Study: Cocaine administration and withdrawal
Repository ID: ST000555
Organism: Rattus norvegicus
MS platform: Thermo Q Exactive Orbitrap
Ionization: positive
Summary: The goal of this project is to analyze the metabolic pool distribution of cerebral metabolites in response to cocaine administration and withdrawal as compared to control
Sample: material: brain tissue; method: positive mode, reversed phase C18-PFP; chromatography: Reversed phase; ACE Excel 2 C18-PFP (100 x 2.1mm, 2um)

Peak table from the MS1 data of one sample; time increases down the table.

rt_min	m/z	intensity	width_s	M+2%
5.99	723.0	5.7e4	2	-
5.99	512.2	5.5e4	2	-
5.99	264.3	5.4e4	3	-
5.99	784.6	4.8e4	4	-
5.99	932.2	4.7e4	3	-
5.99	872.5	4.7e4	3	-
5.99	528.7	4.6e4	3	-
5.99	895.0	4.4e4	2	-
5.99	786.5	4.3e4	2	-
5.99	422.2	4.2e4	3	-
5.99	999.6	3.8e4	3	-
5.99	537.3	3.7e4	4	-
5.99	719.7	3.6e4	3	-
5.99	440.2	3.6e4	6	-
5.99	918.8	3.4e4	3	-
5.99	797.9	3.3e4	2	-
5.99	955.4	3.2e4	4	-
6.00	693.2	1.4e5	2	-
6.00	686.5	1.4e5	4	-
6.00	694.4	1.2e5	2	-
6.00	690.5	1.2e5	3	-
6.00	788.8	6.6e4	2	-
6.00	533.9	6.5e4	4	-
6.00	826.8	6.5e4	4	-
6.00	429.4	6.4e4	2	-
6.00	674.5	6.4e4	2	-
6.00	784.3	6.1e4	3	-
6.00	892.1	5.0e4	4	-
6.00	661.2	4.8e4	3	-
6.00	744.6	4.2e4	3	-
6.00	484.5	4.0e4	5	-
6.00	947.9	3.9e4	3	-
6.00	680.4	3.6e4	5	-
6.00	538.6	3.5e4	4	-
6.00	866.9	3.4e4	4	-
6.00	702.4	3.3e4	5	-
6.01	506.3	1.4e5	3	-
6.01	204.1	1.4e5	2	-
6.01	455.0	9.7e4	4	-
6.01	453.3	8.2e4	5	-
6.01	533.1	7.1e4	3	-
6.01	535.6	6.6e4	2	-
6.01	534.8	6.4e4	2	-
6.01	662.3	5.5e4	5	-
6.01	532.4	3.7e4	2	-
6.01	644.9	3.6e4	3	-
6.01	330.0	1.3e5	2	-
6.01	207.9	1.1e5	4	-
6.01	288.6	7.9e4	3	-
6.01	274.3	6.3e4	5	-
6.01	203.2	5.1e4	2	-
6.01	536.2	3.5e4	4	-
6.01	482.9	3.4e4	3	-
6.01	272.9	3.4e4	3	-
6.01	260.8	3.3e4	4	-
6.01	495.0	3.2e4	5	-
6.01	320.3	3.1e4	6	-
6.01	318.1	3.1e4	4	-
6.02	334.7	5.2e4	2	-
6.02	383.0	3.0e4	3	-
6.03	328.1	7.7e4	3	-
6.03	288.1	5.7e4	2	-
6.03	262.9	4.5e4	3	-
6.03	279.2	4.5e4	25	-
6.03	391.0	4.0e4	4	-
6.03	314.8	4.0e4	3	-
6.03	313.0	3.6e4	2	-
6.03	359.0	3.5e4	4	-
6.03	385.0	3.2e4	5	-
6.03	258.8	3.2e4	4	-
6.03	287.1	3.2e4	5	-
6.03	318.8	3.1e4	5	-
6.05	610.3	1.1e5	14	-
6.08	409.1	7.3e4	3	-
6.08	486.4	3.6e4	3	-
6.09	313.2	3.2e4	14	-
6.10	254.2	3.3e4	12	-
6.11	282.1	8.0e4	5	-
6.11	728.2	4.6e4	4	-
6.12	376.1	4.1e4	14	-
6.12	414.9	3.5e4	3	-
6.13	658.3	1.3e5	3	-
6.13	411.0	8.6e4	3	-
6.13	660.3	6.6e4	4	-
6.13	612.2	6.4e4	6	-
6.13	605.8	3.3e4	4	-
6.14	659.2	8.1e4	6	-
6.14	393.2	6.3e4	2	-
6.14	606.3	6.2e4	16	-
6.14	412.9	4.4e4	3	-
6.14	414.1	4.3e4	4	-
6.14	613.3	4.3e4	5	-
6.14	419.1	4.0e4	6	-
6.14	402.9	3.2e4	3	-
6.14	489.3	3.2e4	3	-
6.14	394.4	3.9e4	11	-
6.14	654.2	3.7e4	5	-
6.14	663.3	3.3e4	4	-
6.14	531.6	3.0e4	4	-
6.15	532.2	1.1e5	4	-
6.17	338.3	1.1e5	3	12
6.17	314.2	4.5e4	12	-
6.17	300.9	3.6e4	6	-
6.19	268.1	4.6e4	11	-
6.19	607.6	8.8e4	8	-
6.19	636.2	6.5e4	6	-
6.19	300.3	5.1e4	14	-
6.19	288.1	3.4e4	11	-
6.20	288.5	4.4e4	5	-
6.21	254.8	4.7e4	14	-
6.21	423.1	4.5e4	4	-
6.23	864.8	3.3e4	4	-
6.23	141.2	1.3e5	16	-
6.23	268.7	1.2e5	17	-
6.23	155.1	1.0e5	12	-
6.23	251.1	8.4e4	17	-
6.23	700.2	5.7e4	3	-
6.23	684.1	3.9e4	3	-
6.25	297.1	3.2e4	7	-
6.25	256.3	3.3e4	4	-
6.26	101.2	1.1e5	12	-
6.26	288.9	4.7e4	5	-
6.27	204.2	8.7e4	5	-
6.27	208.8	7.2e4	2	-
6.27	105.0	6.7e4	2	-
6.27	212.1	5.6e4	8	-
6.27	210.9	3.6e4	31	-
6.27	212.8	7.7e4	6	-
6.27	200.9	7.2e4	15	-
6.27	174.1	6.6e4	5	-
6.27	524.2	6.5e4	2	-
6.27	220.1	5.2e4	11	-
6.27	216.2	4.4e4	9	-
6.27	217.1	4.3e4	30	-
6.27	202.1	3.5e4	15	-
6.28	172.2	7.1e4	4	-
6.28	183.0	5.9e4	13	-
6.28	200.1	4.3e4	11	-
6.28	237.1	3.3e4	13	-
6.29	221.2	4.9e4	10	-
6.29	184.1	4.5e4	12	-
6.30	295.0	4.9e4	5	-
6.30	246.1	3.3e4	8	-
6.31	127.2	1.2e5	16	-
6.31	206.1	4.0e4	13	-
6.31	128.2	3.7e4	26	-
6.32	164.1	1.0e5	20	-
6.32	193.2	3.6e4	19	-
6.32	295.9	3.4e4	6	-
6.32	282.0	3.4e4	4	-
6.32	165.0	9.3e4	29	-
6.32	223.1	3.9e4	24	-
6.34	188.0	3.8e4	10	-
6.35	96.1	7.7e4	5	-
6.36	194.0	9.5e4	11	-
6.37	224.0	4.4e4	18	-
6.39	95.5	3.7e4	12	-
6.58	96.1	4.5e4	9	-
6.60	195.2	1.1e5	6	-
6.61	209.9	9.2e4	34	-
